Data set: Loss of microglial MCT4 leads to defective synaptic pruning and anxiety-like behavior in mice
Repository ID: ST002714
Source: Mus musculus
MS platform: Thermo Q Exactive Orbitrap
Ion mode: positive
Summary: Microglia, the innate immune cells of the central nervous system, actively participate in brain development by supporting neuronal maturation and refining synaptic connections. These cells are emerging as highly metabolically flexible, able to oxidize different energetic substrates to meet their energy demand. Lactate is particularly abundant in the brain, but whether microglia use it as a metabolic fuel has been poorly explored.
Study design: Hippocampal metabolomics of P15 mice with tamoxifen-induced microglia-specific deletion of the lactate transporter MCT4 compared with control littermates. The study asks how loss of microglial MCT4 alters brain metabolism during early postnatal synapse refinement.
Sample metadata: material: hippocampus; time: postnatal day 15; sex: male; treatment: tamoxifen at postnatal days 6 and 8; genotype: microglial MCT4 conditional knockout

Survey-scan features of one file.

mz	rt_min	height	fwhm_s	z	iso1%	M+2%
180.471	0.32	3.8e4	6	-	-	-
121.027	0.32	2.8e4	4	-	-	-
143.963	0.32	2.7e4	5	-	-	-
199.169	0.34	2.5e4	2	-	-	-
151.076	0.35	3.1e4	6	-	-	-
191.935	0.35	1.9e4	3	-	-	-
68.993	0.35	3.1e5	4	-	-	-
168.010	0.35	4.7e4	2	-	-	-
183.982	0.35	3.9e4	2	-	-	-
124.544	0.35	3.7e4	2	-	-	-
225.131	0.35	3.6e4	8	-	-	-
110.009	0.35	3.5e4	7	-	-	-
138.991	0.35	3.5e4	6	-	-	-
215.016	0.35	3.5e4	2	-	-	-
149.024	0.35	3.3e4	4	-	-	-
112.972	0.35	2.9e4	3	-	-	-
241.216	0.36	4.0e4	13	-	-	-
143.107	0.36	3.8e4	6	-	-	-
185.154	0.36	2.6e4	4	-	-	-
88.023	0.36	7.9e5	2	-	-	-
112.510	0.36	5.1e4	19	-	-	-
131.980	0.36	4.8e4	4	-	-	-
82.519	0.36	3.9e4	11	-	-	-
164.136	0.36	3.9e4	16	-	-	-
126.537	0.36	3.6e4	2	-	-	-
116.524	0.36	3.6e4	2	-	-	-
111.055	0.36	3.6e4	3	-	-	-
124.041	0.36	3.5e4	6	-	-	-
67.996	0.36	3.1e4	2	-	-	-
138.055	0.36	2.7e4	4	-	-	-
114.026	0.36	2.7e4	4	-	-	-
187.133	0.36	2.6e4	4	-	-	-
144.066	0.36	2.6e4	2	-	-	-
131.082	0.36	2.4e4	3	-	-	-
170.958	0.37	4.4e4	11	-	-	-
109.065	0.37	3.5e4	10	-	-	-
172.953	0.37	3.4e4	4	-	-	-
188.458	0.37	3.1e4	2	-	-	-
98.060	0.37	2.7e4	3	-	-	-
257.967	0.37	3.3e4	5	-	-	-
110.016	0.38	1.7e5	5	-	-	-
112.519	0.38	4.8e4	3	-	-	-
181.084	0.38	4.8e4	19	-	-	-
260.924	0.38	4.8e4	4	-	-	-
140.982	0.38	4.5e4	12	-	-	-
131.997	0.38	3.6e4	6	-	-	-
167.006	0.38	3.6e4	2	-	-	-
120.015	0.38	3.6e4	2	-	-	-
158.081	0.38	2.8e4	3	-	-	-
113.960	0.38	1.5e5	4	-	-	-
182.977	0.38	1.2e5	5	-	-	-
111.023	0.38	7.5e4	4	-	-	-
141.953	0.38	5.6e4	20	-	-	-
195.099	0.38	4.2e4	5	-	-	-
169.009	0.38	3.9e4	3	-	-	-
183.138	0.38	3.7e4	19	-	-	-
109.516	0.38	3.4e4	3	-	-	-
117.970	0.38	3.4e4	3	-	-	-
329.918	0.38	3.3e4	2	-	-	-
104.512	0.38	2.9e4	3	-	-	-
222.504	0.38	2.8e4	4	-	-	-
92.024	0.38	2.7e4	1	-	-	-
240.032	0.38	2.7e4	2	-	-	-
225.996	0.39	3.9e4	13	-	-	-
68.993	0.40	2.9e5	3	-	-	-
86.006	0.40	3.8e4	4	-	-	-
122.096	0.40	3.2e4	10	-	-	-
228.232	0.40	2.7e4	3	-	-	-
133.975	0.41	8.3e4	6	-	-	-
141.964	0.41	4.8e4	11	-	-	-
382.837	0.41	3.5e4	3	-	-	-
199.133	0.41	3.4e4	3	-	-	-
97.029	0.41	3.3e4	2	-	-	-
111.023	0.41	6.4e4	2	-	-	-
417.847	0.41	5.0e4	8	-	-	-
112.520	0.41	4.9e4	3	-	-	-
164.067	0.41	3.8e4	3	-	-	-
143.963	0.41	3.3e4	3	-	-	-
130.050	0.41	3.2e4	7	-	-	-
98.961	0.41	3.2e4	5	-	-	-
87.092	0.41	3.1e4	2	-	-	-
72.045	0.41	3.0e4	6	-	-	-
150.014	0.41	2.6e4	2	-	-	-
154.984	0.42	1.6e5	4	-	-	-
83.058	0.42	8.3e4	11	-	-	-
93.015	0.42	6.3e4	7	-	-	-
129.091	0.42	5.4e4	12	-	-	-
201.991	0.42	4.8e4	5	-	-	-
97.534	0.42	4.7e4	14	-	-	-
153.033	0.42	4.3e4	13	-	-	-
131.082	0.42	4.1e4	6	-	-	-
133.927	0.42	4.1e4	15	-	-	-
155.001	0.42	3.9e4	9	-	-	-
215.016	0.42	3.8e4	9	-	-	-
197.154	0.42	3.7e4	17	-	-	-
199.076	0.42	3.6e4	7	-	-	-
226.016	0.42	3.5e4	4	-	-	-
307.083	0.42	3.4e4	5	-	-	-
212.001	0.42	3.4e4	8	-	-	-
157.029	0.42	3.3e4	10	-	-	-
208.944	0.42	3.3e4	7	-	-	-
296.971	0.42	3.3e4	7	-	-	-
119.957	0.42	3.0e4	6	-	-	-
143.107	0.42	3.0e4	2	-	-	-
125.972	0.42	2.9e4	11	-	-	-
156.984	0.42	2.6e4	3	-	-	-
200.991	0.42	2.5e4	4	-	-	-
151.112	0.43	3.1e4	3	-	-	-
267.268	0.43	2.6e4	3	-	-	-
137.060	0.43	2.5e4	3	-	-	-
72.937	0.44	2.5e5	2	-	-	-
182.977	0.44	9.7e4	6	-	-	-
174.999	0.44	6.3e4	5	-	-	-
269.921	0.44	3.8e4	4	-	-	-
139.999	0.44	3.3e4	8	-	-	-
114.017	0.44	3.1e4	3	-	-	-
269.247	0.44	2.6e4	3	-	-	-
72.009	0.44	3.5e4	1	-	-	-
90.529	0.45	1.1e5	9	-	-	-
173.078	0.45	4.6e4	8	-	-	-
188.458	0.45	4.3e4	5	-	-	-
116.524	0.45	3.6e4	3	-	-	-
151.076	0.45	3.3e4	5	-	-	-
171.138	0.45	3.0e4	3	-	-	-
128.046	0.45	2.5e4	2	-	-	-
114.026	0.45	2.5e4	2	-	-	-
98.509	0.46	1.4e5	2	-	-	-
93.024	0.46	2.5e4	4	-	-	-
165.091	0.46	2.4e4	2	-	-	-
110.017	0.46	1.7e5	8	-	-	-
100.051	0.47	3.6e4	7	-	-	-
199.133	0.47	3.5e4	4	-	-	-
348.071	0.47	3.1e4	20	-	-	-
141.979	0.47	2.5e4	6	-	-	-
124.039	0.47	3.9e4	2	-	-	-
100.039	0.48	3.2e4	2	-	-	-
138.055	0.48	2.9e4	3	-	-	-
222.504	0.48	2.9e4	4	-	-	-
151.983	0.49	3.5e4	7	-	-	-
68.993	0.49	3.2e5	7	-	-	-
111.541	0.49	2.0e5	10	-	-	-
226.951	0.49	9.2e4	9	-	-	-
83.063	0.49	9.2e4	10	-	-	-
112.520	0.49	4.1e4	3	-	-	-
138.991	0.49	4.1e4	6	-	-	-
137.096	0.49	3.9e4	14	-	-	-
89.002	0.49	3.7e4	14	-	-	-
150.015	0.49	2.8e4	3	-	-	-
143.107	0.49	2.8e4	4	-	-	-
98.071	0.49	2.8e4	5	-	-	-
209.154	0.49	2.6e4	3	-	-	-
100.033	0.50	1.8e5	11	-	-	-
113.036	0.50	6.3e4	2	-	-	-
234.170	0.50	2.9e4	3	-	-	-
103.034	0.50	2.4e4	3	-	-	-
77.043	0.51	3.5e4	8	-	-	-
141.953	0.51	5.9e4	6	-	-	-
100.029	0.51	5.1e4	2	-	-	-
118.032	0.51	4.9e4	7	-	-	-
173.079	0.51	4.0e4	4	-	-	-
149.024	0.51	3.8e4	6	-	-	-
128.046	0.51	2.9e4	1	-	-	-
153.128	0.51	2.8e4	10	-	-	-
78.500	0.52	4.5e4	6	-	-	-
186.118	0.52	3.5e4	4	-	-	-
168.010	0.52	3.4e4	2	-	-	-
120.015	0.52	3.2e4	2	-	-	-
323.888	0.52	3.0e4	2	-	-	-
72.937	0.53	2.8e5	5	-	-	-
238.928	0.53	5.2e4	7	-	-	-
131.979	0.53	5.0e4	4	-	-	-
183.138	0.53	4.2e4	8	-	-	-
106.029	0.53	4.0e4	2	-	-	-
138.986	0.53	3.9e4	3	-	-	-
225.132	0.53	3.1e4	2	-	-	-
100.051	0.53	4.1e4	3	-	-	-
164.067	0.53	3.6e4	5	-	-	-
107.951	0.53	3.4e4	2	-	-	-
79.520	0.54	1.2e5	2	-	-	-
112.519	0.54	4.5e4	4	-	-	-
150.996	0.54	4.5e4	6	-	-	-
133.975	0.55	9.5e4	6	-	-	-
77.001	0.55	6.4e4	8	-	-	-
166.991	0.55	4.9e4	6	-	-	-
119.025	0.55	4.2e4	7	-	-	-
88.953	0.55	3.5e4	6	-	-	-
68.993	0.55	4.4e5	5	-	-	-
113.017	0.55	1.4e5	5	-	-	-
355.876	0.55	7.1e4	4	-	-	-
182.996	0.55	6.7e4	7	-	-	-
116.524	0.55	4.6e4	6	-	-	-
212.000	0.55	3.9e4	2	-	-	-
139.999	0.55	3.5e4	3	-	-	-
124.087	0.55	3.3e4	24	-	-	-
269.921	0.55	3.2e4	3	-	-	-
287.889	0.56	4.6e5	8	-	-	-
156.991	0.56	4.6e5	7	-	-	-
328.915	0.56	3.6e5	7	-	-	-
181.988	0.56	2.8e5	5	-	-	-
153.994	0.56	2.2e5	6	-	-	-
209.946	0.56	1.7e5	8	-	-	-
140.962	0.56	1.6e5	4	-	-	-
93.602	0.56	1.5e5	2	-	-	-
85.089	0.56	1.4e5	2	-	-	-
154.486	0.56	9.7e4	5	-	-	-
265.145	0.56	9.6e4	1	-	-	-
140.996	0.56	9.4e4	7	-	-	-
158.973	0.56	8.9e4	6	-	-	-
305.148	0.56	8.3e4	1	-	-	-
230.890	0.56	6.7e4	9	-	-	-
156.995	0.56	5.9e4	4	-	-	-
170.961	0.56	4.6e4	12	-	-	-
181.015	0.56	4.5e4	5	-	-	-
132.531	0.56	4.4e4	11	-	-	-
326.920	0.56	4.0e4	31	-	-	-
140.991	0.56	4.0e4	4	-	-	-
318.887	0.56	3.6e4	3	-	-	-
101.012	0.56	3.2e4	3	-	-	-
112.112	0.56	2.6e5	2	-	-	-
73.586	0.56	1.5e5	2	-	-	-
210.085	0.56	1.1e5	2	-	-	-
125.964	0.56	8.3e4	6	-	-	-
130.978	0.56	7.2e4	4	-	-	-
87.092	0.56	5.5e4	3	-	-	-
417.847	0.56	5.4e4	5	-	-	-
119.957	0.56	4.4e4	3	-	-	-
199.169	0.56	3.5e4	6	-	-	-
133.979	0.56	3.4e4	8	-	-	-
97.040	0.56	3.0e4	7	-	-	-
77.999	0.57	7.0e5	19	-	-	-
208.087	0.57	2.7e5	2	-	-	-
65.073	0.57	1.5e5	2	-	-	-
79.520	0.57	1.1e5	4	-	-	-
73.532	0.58	5.5e5	1	-	-	-
112.520	0.58	6.6e4	2	-	-	-
160.181	0.58	6.5e4	2	-	-	-
185.984	0.59	4.8e5	3	-	-	-
103.050	0.59	3.3e5	2	-	-	-
149.598	0.59	3.1e5	2	-	-	-
72.937	0.59	2.8e5	5	-	-	-
273.949	0.59	2.3e5	2	-	-	-
122.521	0.59	1.8e5	2	-	-	-
91.505	0.59	1.2e5	5	-	-	-
182.977	0.59	1.2e5	8	-	-	-
92.043	0.59	1.1e5	2	-	-	-
215.993	0.59	1.0e5	2	-	-	-
168.445	0.59	8.7e4	1	-	-	-
282.900	0.59	6.8e4	2	-	-	-
173.985	0.59	6.5e4	5	-	-	-
98.961	0.59	5.1e4	3	-	-	-
132.066	0.59	5.1e4	3	-	-	-
119.014	0.59	5.0e4	7	-	-	-
255.939	0.59	7.8e5	2	1	16	15
95.546	0.59	6.7e5	2	-	-	-
74.032	0.59	6.7e5	2	-	-	-
265.016	0.59	6.3e5	1	1	29	27
146.030	0.59	6.1e5	2	1	12	-
91.543	0.59	6.1e5	2	-	-	-
296.965	0.59	6.1e5	2	1	14	14
242.000	0.59	5.7e5	1	-	-	-
203.007	0.59	5.4e5	2	-	-	-
169.046	0.59	5.3e5	2	-	-	-
142.052	0.59	4.7e5	2	-	-	-
114.558	0.59	4.3e5	2	-	-	-
74.034	0.59	3.5e5	2	-	-	-
111.010	0.59	3.5e5	2	-	-	-
165.067	0.59	3.4e5	2	-	-	-
157.989	0.59	3.3e5	3	-	-	-
207.986	0.59	3.2e5	2	-	-	-
90.507	0.59	2.3e5	5	-	-	-
105.003	0.59	2.3e5	2	-	-	-
179.991	0.59	2.2e5	2	-	-	-
239.966	0.59	2.1e5	2	-	-	-
126.595	0.59	2.0e5	2	-	-	-
71.530	0.59	1.8e5	2	-	-	-
180.062	0.59	1.6e5	2	-	-	-
91.006	0.59	1.6e5	2	-	-	-
144.957	0.59	1.4e5	2	-	-	-
134.973	0.59	1.3e5	3	-	-	-
86.993	0.59	1.3e5	2	-	-	-
146.497	0.59	1.3e5	1	-	-	-
280.993	0.59	1.3e5	2	-	-	-
155.502	0.59	1.3e5	2	-	-	-
165.051	0.59	1.2e5	2	-	-	-
257.977	0.59	1.2e5	2	-	-	-
157.046	0.59	1.1e5	1	-	-	-
139.035	0.59	1.1e5	2	-	-	-
194.060	0.59	1.1e5	2	-	-	-
162.967	0.59	1.1e5	3	-	-	-
171.044	0.59	1.1e5	2	-	-	-
194.975	0.59	1.1e5	2	-	-	-
244.947	0.59	1.0e5	2	-	-	-
142.035	0.59	8.9e4	1	-	-	-
225.996	0.59	8.8e4	2	-	-	-
68.982	0.59	8.5e4	1	-	-	-
96.535	0.59	7.6e4	2	-	-	-
323.926	0.59	7.6e4	2	-	-	-
249.012	0.59	7.5e4	1	-	-	-
141.994	0.59	7.2e4	3	-	-	-
97.032	0.59	6.5e4	2	-	-	-
183.982	0.59	5.3e4	12	-	-	-
188.979	0.59	3.9e4	3	-	-	-
92.541	0.60	1.0e5	2	-	-	-
107.040	0.60	8.1e4	1	-	-	-
117.594	0.60	6.9e4	2	-	-	-
331.915	0.60	6.6e4	7	-	-	-
153.949	0.60	6.3e4	2	-	-	-
86.097	0.60	6.1e4	2	-	-	-
190.979	0.60	2.4e5	3	-	-	-
109.076	0.60	2.4e5	2	-	-	-
192.976	0.60	1.6e5	3	-	-	-
149.953	0.60	1.4e5	3	-	-	-
174.160	0.60	1.0e5	2	-	-	-
167.963	0.60	7.6e4	2	-	-	-
298.097	0.61	5.4e5	1	-	-	-
198.088	0.61	4.5e5	2	-	-	-
129.102	0.61	3.6e5	1	-	-	-
116.071	0.61	3.1e5	2	-	-	-
85.076	0.61	2.0e5	3	-	-	-
224.103	0.61	1.8e5	1	-	-	-
144.102	0.61	1.7e5	2	-	-	-
182.056	0.61	1.3e5	1	-	-	-
298.187	0.61	1.1e5	3	-	-	-
99.044	0.61	7.8e4	2	-	-	-
110.071	0.61	6.4e5	2	-	-	-
121.069	0.61	6.3e5	2	-	-	-
161.129	0.61	6.3e5	2	-	-	-
227.114	0.61	5.7e5	2	-	-	-
112.555	0.61	5.7e5	2	-	-	-
133.097	0.61	4.8e5	1	-	-	-
247.038	0.61	3.7e5	1	-	-	-
188.176	0.61	3.4e5	2	-	-	-
241.129	0.61	2.0e5	2	-	-	-
200.076	0.61	2.0e5	2	-	-	-
269.020	0.61	1.7e5	1	-	-	-
70.065	0.61	7.2e4	4	-	-	-
121.570	0.61	6.3e4	1	-	-	-
200.041	0.62	7.1e5	2	-	-	-
304.895	0.62	6.6e5	2	-	-	-
236.908	0.62	4.0e5	2	-	-	-
372.882	0.62	3.0e5	1	-	-	-
185.069	0.62	2.2e5	3	-	-	-
220.935	0.62	2.1e5	2	-	-	-
288.920	0.62	1.9e5	1	-	-	-
229.155	0.62	1.9e5	2	-	-	-
204.957	0.62	1.5e5	3	-	-	-
193.974	0.62	1.2e5	1	-	-	-
152.947	0.62	1.2e5	2	-	-	-
223.025	0.62	5.9e5	1	-	-	-
336.843	0.62	5.8e5	2	-	-	-
205.155	0.62	5.4e5	2	-	-	-
388.856	0.62	4.2e5	2	-	-	-
194.033	0.62	3.6e5	2	-	-	-
352.816	0.62	3.3e5	2	-	-	-
268.855	0.62	3.3e5	2	-	-	-
456.844	0.62	3.1e5	1	-	-	-
472.818	0.62	3.0e5	1	-	-	-
404.830	0.62	2.8e5	2	-	-	-
252.882	0.62	2.5e5	2	-	-	-
246.181	0.62	2.3e5	2	-	-	-
540.805	0.62	2.3e5	1	-	-	-
197.101	0.62	2.2e5	2	-	-	-
351.990	0.62	1.8e5	1	-	-	-
556.779	0.62	1.8e5	1	-	-	-
284.002	0.62	1.6e5	1	-	-	-
196.878	0.62	1.5e5	2	-	-	-
284.137	0.62	1.3e5	2	-	-	-
65.061	0.62	1.2e5	2	-	-	-
530.849	0.63	7.1e5	1	-	-	-
782.734	0.63	7.0e5	1	-	-	-
580.770	0.63	6.7e5	1	-	-	-
480.834	0.63	6.7e5	1	-	-	-
746.694	0.63	6.4e5	1	-	-	-
732.719	0.63	6.1e5	1	-	-	-
564.796	0.63	5.8e5	1	-	-	-
446.888	0.63	5.3e5	2	-	-	-
231.989	0.63	5.0e5	2	-	-	-
374.809	0.63	5.0e5	1	-	-	-
596.744	0.63	4.7e5	1	-	-	-
328.885	0.63	3.9e5	1	-	-	-
396.872	0.63	3.3e5	1	-	-	-
108.949	0.63	3.1e5	1	-	-	-
213.075	0.63	3.0e5	2	-	-	-
201.089	0.63	2.9e5	2	-	-	-
235.057	0.63	2.8e5	2	-	-	-
488.791	0.63	2.6e5	1	-	-	-
251.031	0.63	2.0e5	1	-	-	-
176.937	0.63	1.4e5	1	-	-	-
105.042	0.63	9.0e4	1	-	-	-
79.990	0.64	6.8e5	2	-	-	-
86.909	0.64	3.5e5	2	-	-	-
265.112	0.64	3.4e5	1	-	-	-
72.068	0.64	1.8e5	1	-	-	-
254.019	0.65	6.9e5	2	-	-	-
152.032	0.65	6.7e5	3	-	-	-
399.145	0.65	6.3e5	2	-	-	-
238.045	0.65	5.3e5	1	-	-	-
326.979	0.65	4.3e5	3	-	-	-
120.966	0.65	3.1e5	1	-	-	-
369.026	0.65	3.0e5	3	-	-	-
